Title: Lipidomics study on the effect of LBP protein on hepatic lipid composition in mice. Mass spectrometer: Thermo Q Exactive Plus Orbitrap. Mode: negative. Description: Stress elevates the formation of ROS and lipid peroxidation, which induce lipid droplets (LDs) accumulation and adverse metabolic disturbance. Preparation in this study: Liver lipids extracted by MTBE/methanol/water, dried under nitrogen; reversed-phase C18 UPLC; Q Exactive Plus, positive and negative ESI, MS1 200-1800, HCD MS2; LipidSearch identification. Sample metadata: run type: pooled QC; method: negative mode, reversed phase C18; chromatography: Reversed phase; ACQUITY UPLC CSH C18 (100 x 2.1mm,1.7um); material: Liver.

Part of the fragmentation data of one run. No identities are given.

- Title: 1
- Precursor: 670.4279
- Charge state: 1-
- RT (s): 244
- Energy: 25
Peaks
99.9244 9 | 103.0833 3 | 174.9550 5 | 227.8445 5 | 255.2321 5
283.8207 3 | 301.2152 4 | 331.2653 6 | 338.1559 38 | 371.1527 26
381.7625 2 | 396.1783 6 | 414.1865 35 | 428.1679 5 | 466.3055 4
670.4261 100

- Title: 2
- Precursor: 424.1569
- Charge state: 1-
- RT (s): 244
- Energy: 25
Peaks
99.9249 77 | 112.0023 22 | 115.9196 68 | 118.8989 100 | 146.8944 26
301.2141 56 | 301.2466 26 | 311.1312 23 | 356.1606 80 | 379.1597 62

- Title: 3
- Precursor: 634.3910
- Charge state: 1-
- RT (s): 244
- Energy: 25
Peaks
112.9846 10 | 116.9273 13 | 119.9671 11 | 171.1022 17 | 255.2326 12
267.2604 10 | 301.2243 29 | 350.9178 11 | 355.1576 93 | 379.1571 100
568.1215 10

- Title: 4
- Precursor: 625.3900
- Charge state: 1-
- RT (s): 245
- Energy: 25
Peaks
118.0518 40 | 277.1220 100 | 301.2061 77 | 301.2392 60 | 525.5404 39

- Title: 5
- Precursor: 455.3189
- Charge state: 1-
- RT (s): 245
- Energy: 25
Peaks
99.8887 4 | 99.9245 4 | 116.9275 4 | 174.9553 4 | 191.9612 3
199.8497 4 | 283.2641 100 | 284.2664 5 | 301.2312 8 | 423.1217 4
449.7356 3 | 455.3179 86

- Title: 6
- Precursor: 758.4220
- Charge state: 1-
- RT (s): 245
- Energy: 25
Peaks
112.9843 88 | 120.0679 68 | 126.1487 72 | 131.0779 80 | 255.1487 83
431.1887 100 | 480.9901 78 | 519.1597 83 | 543.3477 81

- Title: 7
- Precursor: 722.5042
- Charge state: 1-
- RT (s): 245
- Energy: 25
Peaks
281.2474 1 | 283.2639 10 | 284.2678 1 | 722.5029 100

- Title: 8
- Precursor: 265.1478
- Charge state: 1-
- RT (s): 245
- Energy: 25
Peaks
96.9590 6 | 265.1476 100

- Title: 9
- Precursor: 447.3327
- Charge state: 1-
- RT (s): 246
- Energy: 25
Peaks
91.9449 4 | 115.9197 9 | 116.9272 5 | 120.9098 3 | 154.0863 3
174.9553 100 | 228.0399 8 | 242.9431 39 | 301.2104 5 | 310.9320 6
377.2344 4 | 429.1762 14

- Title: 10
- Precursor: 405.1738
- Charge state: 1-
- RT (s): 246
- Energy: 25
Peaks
97.0906 4 | 99.9247 40 | 115.9199 29 | 116.9276 26 | 118.1207 4
156.9283 7 | 200.9185 7 | 202.9285 7 | 228.2793 8 | 231.9926 4
252.0106 6 | 301.2377 5 | 331.2668 9 | 387.1626 6 | 405.1741 100

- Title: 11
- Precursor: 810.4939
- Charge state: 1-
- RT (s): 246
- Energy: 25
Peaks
139.1655 22 | 144.8889 17 | 255.2321 100 | 283.2643 36 | 375.2190 18
407.9086 20 | 433.8062 20 | 452.2786 48 | 638.8670 23 | 791.5189 17

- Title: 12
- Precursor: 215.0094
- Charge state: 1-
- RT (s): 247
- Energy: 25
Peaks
214.9596 1 | 215.0092 100 | 215.0483 1 | 215.0571 1 | 215.1275 1

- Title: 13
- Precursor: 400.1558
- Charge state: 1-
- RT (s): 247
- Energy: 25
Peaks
99.9246 60 | 100.9324 5 | 115.9196 65 | 116.9273 15 | 144.9223 24
301.2310 2 | 332.2679 6 | 343.1569 3 | 355.1579 100

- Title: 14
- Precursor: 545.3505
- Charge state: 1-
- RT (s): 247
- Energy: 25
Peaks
113.0235 28 | 117.0357 7 | 125.0229 6 | 143.0338 9 | 144.8891 4
157.0306 13 | 161.8401 3 | 169.0309 10 | 187.0415 21 | 201.0571 21
208.0804 3 | 227.9407 6 | 227.9621 5 | 261.0782 18 | 283.2639 60
296.2702 4 | 301.2260 6 | 425.3102 11 | 455.3188 12 | 477.3010 5
485.3290 30 | 545.3516 100

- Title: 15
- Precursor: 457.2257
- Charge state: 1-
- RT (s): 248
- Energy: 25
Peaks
83.0490 8 | 99.0075 12 | 99.9248 34 | 100.9249 10 | 100.9322 11
106.1431 5 | 115.9197 62 | 116.9275 63 | 117.9351 33 | 118.9351 14
144.8916 6 | 154.9429 7 | 171.9471 5 | 172.9540 100 | 174.9549 33
255.2318 7 | 283.2647 39 | 304.9138 10 | 383.1902 6 | 399.1903 6
416.9674 5

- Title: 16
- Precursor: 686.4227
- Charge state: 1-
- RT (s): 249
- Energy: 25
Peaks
99.9245 11 | 105.1122 2 | 115.9197 6 | 116.9275 15 | 281.0442 3
301.2004 5 | 301.2370 6 | 346.1145 3 | 355.1582 100 | 358.7034 3
431.1896 60 | 445.1707 3 | 631.4882 3

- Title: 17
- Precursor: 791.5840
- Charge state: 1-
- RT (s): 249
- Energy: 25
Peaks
283.2639 100 | 284.2673 5 | 723.5966 25 | 791.5835 7

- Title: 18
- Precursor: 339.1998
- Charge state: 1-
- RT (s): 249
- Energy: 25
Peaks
75.0074 3 | 101.0232 5 | 114.9373 2 | 145.9136 2 | 155.0100 2
158.9275 2 | 281.2509 2 | 295.2645 2 | 318.1717 2 | 339.2001 100

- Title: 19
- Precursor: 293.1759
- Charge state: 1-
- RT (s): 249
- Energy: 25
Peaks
96.9588 3 | 193.1593 7 | 220.1464 16 | 221.1543 74 | 236.1050 100
249.1852 4 | 293.1783 90

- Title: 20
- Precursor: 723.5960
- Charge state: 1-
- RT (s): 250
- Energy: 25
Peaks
283.2640 100 | 284.2672 5 | 723.5963 8

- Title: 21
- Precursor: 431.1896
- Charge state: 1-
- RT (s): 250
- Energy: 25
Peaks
82.9209 3 | 99.9247 54 | 100.0278 3 | 115.9196 23 | 116.9276 30
158.9778 9 | 160.8917 5 | 176.8920 3 | 226.9658 4 | 281.0488 5
294.0574 4 | 307.9387 3 | 320.0711 5 | 399.1227 99 | 413.1810 4
427.1618 14 | 431.1903 100

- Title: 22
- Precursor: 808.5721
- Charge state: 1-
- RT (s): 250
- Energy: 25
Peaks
110.9245 5 | 255.0788 5 | 255.2331 12 | 283.2638 100 | 283.2970 9
284.2672 30 | 314.1840 6 | 368.2418 7 | 452.2781 8 | 592.0040 6
723.5930 16 | 724.6015 17

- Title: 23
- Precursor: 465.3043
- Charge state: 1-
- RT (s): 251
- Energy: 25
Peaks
96.9590 6 | 465.3036 100

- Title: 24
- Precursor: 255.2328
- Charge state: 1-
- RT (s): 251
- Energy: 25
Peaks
255.1681 1 | 255.2326 100 | 255.2971 1

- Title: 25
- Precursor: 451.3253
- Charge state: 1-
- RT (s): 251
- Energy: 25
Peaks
226.9966 1 | 283.2663 1 | 301.2172 1 | 405.2592 1 | 451.3251 100

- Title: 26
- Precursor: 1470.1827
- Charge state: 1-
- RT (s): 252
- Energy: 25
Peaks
283.2640 100 | 283.3004 2 | 284.2667 8 | 301.2297 3 | 723.5977 23
1470.1776 10

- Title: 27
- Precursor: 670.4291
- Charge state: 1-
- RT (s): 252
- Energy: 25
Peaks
99.9249 14 | 155.8045 10 | 168.0163 10 | 174.9559 15 | 241.7775 11
270.1249 9 | 301.2055 21 | 338.1563 28 | 371.1516 19 | 414.1886 33
466.3140 11 | 534.3623 15 | 670.4254 100

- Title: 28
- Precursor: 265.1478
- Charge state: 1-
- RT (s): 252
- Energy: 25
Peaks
96.9590 6 | 265.1476 100

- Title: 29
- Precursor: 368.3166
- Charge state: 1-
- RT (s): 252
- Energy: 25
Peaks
102.0550 26 | 104.9634 2 | 130.0865 20 | 187.9420 4 | 211.1739 2
301.2097 3 | 324.2987 3 | 368.3198 100

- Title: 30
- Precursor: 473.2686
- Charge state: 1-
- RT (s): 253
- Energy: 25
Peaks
145.0068 4 | 174.9538 2 | 188.9975 16 | 301.2148 4 | 306.0238 2
341.2250 2 | 473.2700 100
